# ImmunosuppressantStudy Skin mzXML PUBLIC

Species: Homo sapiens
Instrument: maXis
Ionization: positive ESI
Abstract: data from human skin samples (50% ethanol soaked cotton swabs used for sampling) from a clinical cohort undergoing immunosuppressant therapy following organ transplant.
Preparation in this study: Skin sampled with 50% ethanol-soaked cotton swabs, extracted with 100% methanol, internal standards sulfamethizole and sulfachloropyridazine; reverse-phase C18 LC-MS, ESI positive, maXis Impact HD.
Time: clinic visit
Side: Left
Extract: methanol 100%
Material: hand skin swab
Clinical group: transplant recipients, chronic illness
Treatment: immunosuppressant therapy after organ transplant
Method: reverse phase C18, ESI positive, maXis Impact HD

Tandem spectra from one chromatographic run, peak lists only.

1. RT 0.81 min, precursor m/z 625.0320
strong (>30%): 622.0283 623.0310
medium (5-30%): 477.9889 540.0051 558.0156
weak (<5%): 393.9683

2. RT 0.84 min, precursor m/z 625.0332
strong (>30%): 622.0275 623.0307
medium (5-30%): 393.9704 477.9878 540.0050 558.0156
weak (<5%): 455.9871 475.9932

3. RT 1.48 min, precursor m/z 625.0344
strong (>30%): 622.0286 623.0305
medium (5-30%): 477.9901 540.0056 541.0085 558.0137
weak (<5%): 393.9702

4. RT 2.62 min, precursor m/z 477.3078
strong (>30%): 89.0608 133.0856 134.0879 177.1119 221.0785 279.1232 281.1372
medium (5-30%): 120.0779 135.1040 137.0575 151.0359 151.1363 152.1147 163.0652 170.0730 215.0457 216.1246 239.1527 241.0832 265.0959 266.1768 277.0619 277.1070 278.1063 282.1421 315.0853 318.1682 460.2871

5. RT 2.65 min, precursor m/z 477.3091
strong (>30%): 89.0611 133.0869
medium (5-30%): 87.0454 90.0627 131.0744 132.0571 135.0891 139.1173 176.0650 177.1124 178.1175 197.0692 199.0776 211.0773 216.0924 223.0872 225.0886 237.0425 237.0910 239.1366 240.0721 255.0556 267.1505 279.1369 281.1386 297.1357 321.1519 459.2816

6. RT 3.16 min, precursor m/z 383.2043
strong (>30%): 156.1393 183.1502
medium (5-30%): 119.0871 157.1396 175.1071 183.0804 183.1073 184.1528 189.0910 191.1045 193.0846 205.1310 230.0370 271.1284 324.1772 381.1965 381.2242 383.2015
weak (<5%): 95.0873 133.0751 143.0866 145.0514 147.0296 173.0419 185.0825 196.0836 267.0808 323.2036

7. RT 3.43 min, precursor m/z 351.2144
strong (>30%): 351.2134
medium (5-30%): 91.0590 97.0558 99.0471 105.0701 107.0839 109.0651 115.0472 121.0378 121.1035 131.0862 133.0760 134.1085 137.0588 137.0976 147.0561 147.0781 149.0965 156.0648 211.9351 235.0964 236.0806 251.1288 253.1017 257.1222 333.1966 349.1582 349.1967

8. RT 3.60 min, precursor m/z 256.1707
strong (>30%): 152.0633 165.0703 166.0773 167.0860
medium (5-30%): 128.0602 168.0891 169.0645
weak (<5%): 141.0689 155.0738 167.0534

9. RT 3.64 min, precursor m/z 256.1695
strong (>30%): 152.0621 165.0707 167.0868
medium (5-30%): 128.0633 166.0762 168.0901
weak (<5%): 185.0526 222.9968

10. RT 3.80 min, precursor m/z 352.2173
strong (>30%): 333.2057 352.2172
medium (5-30%): 105.0699 118.0683 123.0442 133.0682 137.0981 139.1150 149.1087 150.0073 150.0903 151.0164 151.1094 163.0423 172.0898 179.0636 181.0731 183.1073 189.0865 237.1528 259.1347 261.1389 262.1440 262.1794 269.1122 280.1141 311.1106 350.2117

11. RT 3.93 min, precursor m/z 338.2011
strong (>30%): 93.0701 117.0725 125.1004 136.0899 137.0580 139.0517 147.0863 149.0236 165.0573 185.0202 185.0554 187.1009 194.1614 196.9909 199.0029 201.0900 204.0433 211.0610 218.1259 227.0956 247.0772 249.1482 253.1272 291.1542 319.1836 320.1966 321.2268 338.2027

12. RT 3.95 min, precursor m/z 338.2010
strong (>30%): 95.0881 121.0729 123.0794 125.0604 132.0891 135.0779 137.0616 139.0751 141.0572 149.1039 163.9948 173.0970 183.1343 205.0573 216.0674 221.1688 232.1441 236.0777 241.0420 259.0899 291.1560 319.1864 338.2027
medium (5-30%): 167.0716 203.0642

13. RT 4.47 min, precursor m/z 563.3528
strong (>30%): 561.3349 563.3521
medium (5-30%): 105.0708 110.0761 113.0609 121.1031 139.1099 151.1140 155.1095 161.0984 174.0653 177.0532 177.0895 199.1461 221.1508 233.1098 249.1120 251.1205 251.1792 265.1095 277.1722 279.1660 291.1566 293.1430 335.1864 351.1681 369.1487 561.2986

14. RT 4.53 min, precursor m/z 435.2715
strong (>30%): 435.2717
medium (5-30%): 81.0604 95.0869 125.0963 127.1019 155.0715 169.0986 173.0829 176.0809 179.1103 189.0509 191.1029 191.1541 197.0105 198.9888 205.9765 207.1443 221.1569 227.1292 229.1455 240.0999 245.1369 265.1544 298.1502 337.0318 399.2390 433.2149 433.2566

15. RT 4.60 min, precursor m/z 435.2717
strong (>30%): 435.2724
medium (5-30%): 97.1032 189.1121 227.1269 228.1327 229.1419 245.1376 319.1867 335.1865 399.2321 433.2526
weak (<5%): 95.0842 107.0881 109.1012 111.0801 123.0853 125.0979 145.0991 153.0935 155.1036 171.1012 173.1175 187.1173 195.1005 211.1503 273.1718 377.2327 417.2957

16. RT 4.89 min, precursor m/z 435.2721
strong (>30%): 435.2712
medium (5-30%): 95.0803 97.1046 109.0659 127.0749 133.1036 134.0439 139.0494 149.1013 153.1001 161.0978 167.1027 195.1115 227.1292 231.1346 235.1330 239.0306 249.1422 272.0964 273.1486 292.1595 339.2655 343.1100 347.2161 357.2096 394.2874 417.2655 433.2556

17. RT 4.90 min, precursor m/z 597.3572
strong (>30%): 595.3372 597.3588
medium (5-30%): 97.0340 109.0636 131.0816 137.0993 141.0949 145.1020 151.0752 151.1145 163.1148 189.1122 192.1465 203.1396 217.1357 235.0964 248.0517 249.1664 263.1250 286.1320 289.1758 291.1889 315.0923 353.1877 357.1983 379.2157 409.3884 423.1617

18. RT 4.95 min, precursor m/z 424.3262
strong (>30%): 95.0880 107.9739 119.0858 127.0793 133.1049 138.0950 141.0915 144.0959 147.1172 149.0794 153.0962 177.0254 183.1399 187.1471 191.0750 203.1282 204.1257 209.1035 217.1533 227.1104 255.1333 296.0973 299.1997 328.1629 339.1187 351.1979 416.2221 422.2572

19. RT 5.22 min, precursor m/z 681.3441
strong (>30%): 679.4554 681.3435
medium (5-30%): 125.0981 133.1026 135.0822 135.1167 149.0965 159.1202 167.1078 184.0771 191.1785 207.0868 213.1086 225.1310 227.1281 253.1017 267.1211 267.1913 285.1862 337.2364 353.1864 354.1344 355.1500 437.2151 453.2395 493.2405 678.3504 679.3353

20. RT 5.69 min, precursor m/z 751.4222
strong (>30%): 751.4248
medium (5-30%): 107.0846 125.0974 137.0579 151.1126 193.0861 207.1042 209.1168 225.1011 227.1295 229.1497 245.1374 251.1633 305.1782 331.1987 337.1938 367.2045 368.1774 369.2396 401.2308 407.2339 410.2632 423.1980 437.2515 451.2143 539.9219 678.4317 749.4417

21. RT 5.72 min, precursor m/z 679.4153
strong (>30%): 677.3527 679.4168
medium (5-30%): 107.0873 123.0809 125.0024 167.1094 181.1266 193.1250 203.1056 219.1357 227.1276 228.1259 283.1198 285.1526 291.1935 339.1958 381.1649 385.2382 397.2190 407.2998 417.2548 477.2885 480.1890 481.3272 491.3097 493.2442 676.3342 677.3978

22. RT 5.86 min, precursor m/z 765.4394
strong (>30%): 765.4382
medium (5-30%): 135.1182 137.1093 155.1458 163.0728 167.0554 173.0812 184.0717 185.0716 211.0973 211.1377 227.1269 245.1369 293.2106 303.1838 332.1615 349.1225 351.2143 369.2380 437.2184 539.2770 569.2683 572.7707 577.3336 747.3743 749.4062 751.4358 763.4265

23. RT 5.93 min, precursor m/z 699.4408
strong (>30%): 699.4419
medium (5-30%): 125.0982 189.1114 227.1291 393.1960 605.4232 697.4252
weak (<5%): 139.0774 153.0933 155.1432 163.0754 177.1235 184.0709 187.0872 187.1090 247.1243 267.1625 276.1553 329.1812 397.1119 399.2393 403.2361 440.2413 517.1873 549.3564 556.2945 681.4223 697.3057

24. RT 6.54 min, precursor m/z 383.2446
strong (>30%): 324.3253
medium (5-30%): 95.0881 125.0960 134.8592 145.1018 163.9923 189.1632 195.1367 213.1605 242.0975 284.2671 296.2552 325.3315 327.0707 351.3551 371.2180 381.4204
weak (<5%): 194.1920

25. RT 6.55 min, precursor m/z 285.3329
strong (>30%): 81.0691 285.3351
medium (5-30%): 93.0760 108.0879 149.0990 177.0918 178.1003 232.1380

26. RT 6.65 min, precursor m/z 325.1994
strong (>30%): 186.2217
medium (5-30%): 184.2064 187.2257

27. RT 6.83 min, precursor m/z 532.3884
strong (>30%): 529.3681 532.3909
medium (5-30%): 99.0453 107.0923 111.0857 112.0512 112.0807 133.0907 151.1096 184.1168 187.1448 189.1641 191.1773 209.1327 223.1250 243.1369 245.0753 245.0995 251.0881 290.1857 293.2196 311.2929 327.2407 379.1916 452.3312 511.3296 517.3467 530.3703

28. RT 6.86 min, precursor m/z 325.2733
strong (>30%): 186.2221
medium (5-30%): 184.2070 187.2247

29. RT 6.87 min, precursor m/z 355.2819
strong (>30%): 355.2810
medium (5-30%): 120.0867 124.9980 141.1683 165.0932 193.1236 218.0759 253.1050 324.3220 340.3748 345.7225 353.3527
weak (<5%): 194.1257 338.3330

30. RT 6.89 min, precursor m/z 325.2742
strong (>30%): 186.2222
medium (5-30%): 184.2057 187.2277

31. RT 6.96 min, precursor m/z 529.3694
strong (>30%): 529.3681
medium (5-30%): 121.1022 233.1145
weak (<5%): 91.0577 95.0513 95.0862 97.0694 107.0883 117.0661 125.0582 127.0728 135.1137 147.1142 151.1144 157.0493 172.1264 175.1099 181.1617 189.0538 203.1456 269.1778 311.1811 321.2393 367.1889 381.3194 460.2616 471.2148 527.3544

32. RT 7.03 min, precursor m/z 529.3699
strong (>30%): 529.3692
medium (5-30%): 133.1021 233.1120 235.1296 319.2272
weak (<5%): 81.0726 91.0557 106.0745 109.0901 125.0966 133.0820 151.1139 163.1466 175.1519 197.1419 201.1360 203.1461 215.1041 221.1569 223.1813 235.0965 253.1937 311.2933 331.1570 356.1530 379.2104 433.2455 526.8364

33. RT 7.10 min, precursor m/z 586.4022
strong (>30%): 89.0597 133.1050 135.1239 149.0948 227.1246 283.1721 317.1723 529.3823 586.3981
medium (5-30%): 131.0932 165.0983 167.1069 175.1049 189.1211 199.0956 221.1443 239.1474 242.1657 255.2258 265.1609 276.1819 289.2521 372.2008 415.2339 439.2727 461.3001 553.3594 584.3817

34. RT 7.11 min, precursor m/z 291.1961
strong (>30%): 133.0660 161.0613
medium (5-30%): 78.0493 103.0466 134.0431 134.0661 135.0789 145.0850 162.0613 176.1496 180.0766 204.1031 245.9737
weak (<5%): 94.0752 106.0643 115.0644 147.0876 161.1459 169.0831

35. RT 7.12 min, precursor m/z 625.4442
strong (>30%): 622.0281 623.0293
medium (5-30%): 437.3398 477.9885 540.0059 541.0092 558.0181
weak (<5%): 125.9930 393.9720

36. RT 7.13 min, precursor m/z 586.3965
strong (>30%): 586.3984
medium (5-30%): 89.0589 99.0476 113.0651 121.1008 133.0842 151.0751 153.0913 177.1138 183.1127 195.0985 203.1775 211.1370 213.1145 227.1248 249.0628 255.1240 259.1688 263.2543 267.1329 283.2628 301.1797 317.1718 319.1849 335.2173 377.3010 583.3896 584.3972

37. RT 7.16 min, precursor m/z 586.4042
strong (>30%): 125.0972 583.3800 584.3899 586.3978
medium (5-30%): 79.0556 89.0601 105.0719 107.0862 111.0813 121.1036 133.0863 134.0993 137.0636 143.1104 167.1053 175.1150 185.0934 195.1023 215.1304 269.2332 289.2529 301.1252 317.1743 371.2423 397.2731 401.1942 411.3645 584.4760

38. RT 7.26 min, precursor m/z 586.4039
strong (>30%): 283.2634 317.1720 586.4016
medium (5-30%): 95.0513 95.0872 97.0321 105.0740 107.0902 109.0632 109.1063 135.0883 152.1173 165.0907 187.1092 191.1060 215.1481 241.1566 277.1824 283.0551 284.2675 287.0865 297.1300 311.2918 329.1996 533.3810 558.0190 583.3732 584.3824

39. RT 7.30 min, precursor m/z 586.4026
strong (>30%): 586.4013
medium (5-30%): 87.0458 93.0692 97.0694 107.0853 111.0814 121.1037 125.0582 125.0964 151.0801 163.1035 167.1415 201.1099 227.1328 261.1424 279.1586 295.2000 300.2068 300.6728 304.2678 305.1438 317.1710 427.7217 457.3354 538.6602 558.0021 558.0636 583.3719

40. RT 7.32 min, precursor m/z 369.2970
strong (>30%): 324.3262 369.2975
medium (5-30%): 86.0620 123.0863 223.0923 325.3248 326.3293 331.1827
weak (<5%): 124.0873 212.0862 309.2136

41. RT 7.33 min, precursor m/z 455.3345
strong (>30%): 455.3318
medium (5-30%): 119.0861 123.1172 157.1267 226.1245 284.2827 323.1503 350.3370 355.2219 395.3660 453.2115
weak (<5%): 95.0862 123.0730 127.0773 145.1017 159.1275 163.1493 177.0389 177.0893 189.1278 199.1605 228.0421 239.1833 255.1434 259.1607 310.1703 343.2391 433.7809

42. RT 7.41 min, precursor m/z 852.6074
strong (>30%): 852.6080
weak (<5%): 115.1112 849.5140

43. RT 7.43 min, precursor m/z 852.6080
strong (>30%): 852.6093
weak (<5%): 173.1540 849.5480 850.5574

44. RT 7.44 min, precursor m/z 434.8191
strong (>30%): 77.0413 101.0952 108.0942 109.1007 115.1200 119.0872 122.0347 150.1002 165.0473 173.0972 175.1560 176.0520 189.1059 191.1075 215.1219 221.1601 223.0328 230.0977 261.1457 293.1104 293.2001 331.2100 341.3033 347.1685 369.2661 385.3185 387.2729 389.2494

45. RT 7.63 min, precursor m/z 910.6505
strong (>30%): 910.6514
weak (<5%): 115.1121 117.0915 173.1529 174.1564 511.3605 521.3456 906.6909

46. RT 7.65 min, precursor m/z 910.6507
strong (>30%): 910.6505
weak (<5%): 115.1127 173.1542 511.3600

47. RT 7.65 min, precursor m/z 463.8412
strong (>30%): 95.0874 109.0976 115.1119 123.1171 147.0831 149.0937 153.1259 155.1458 173.1547 175.0545 175.1309 183.1209 206.2025 215.1218 311.2195 313.1971 327.2068 331.2106 369.2645 369.3339 371.2463 389.2444 429.2814 447.2932

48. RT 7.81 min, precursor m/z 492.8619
strong (>30%): 117.0912 173.1545 371.2386 429.2825
medium (5-30%): 115.1119 121.1033 175.1319 197.1169 199.1720 209.1153 215.1247 233.1729 313.2819 369.2626 387.2366 387.2692 389.2496 427.2996 445.3148 447.2911 485.3434

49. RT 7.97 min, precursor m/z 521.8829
strong (>30%): 115.1115 173.1541 311.2213 429.2805 519.3624
medium (5-30%): 89.0639 115.0768 117.0925 175.1316 233.1729 329.2267 369.2608 371.2424 387.2669 389.2435 427.2998 447.2944 485.3445

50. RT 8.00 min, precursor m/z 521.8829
strong (>30%): 115.1137 117.0928 173.1546 311.2188 369.2608 371.2385 387.2698 445.3130 505.3310
medium (5-30%): 115.0743 175.1342 231.1963 233.1751 313.1935 331.2074 389.2492 427.3029 429.2796 447.2921 485.3459 487.3198 503.3555

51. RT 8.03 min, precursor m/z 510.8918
strong (>30%): 117.0913 173.1533 311.2191 371.2365
medium (5-30%): 115.0776 115.1134 175.1342 193.1500 231.1970 233.1715 291.2199 294.2162 369.2579 387.2672 388.2781 411.2767 427.3003 429.2798 445.3121 447.3062 485.3443 487.2806 487.3287 503.3553 508.3571 508.4005 508.5834 509.3749
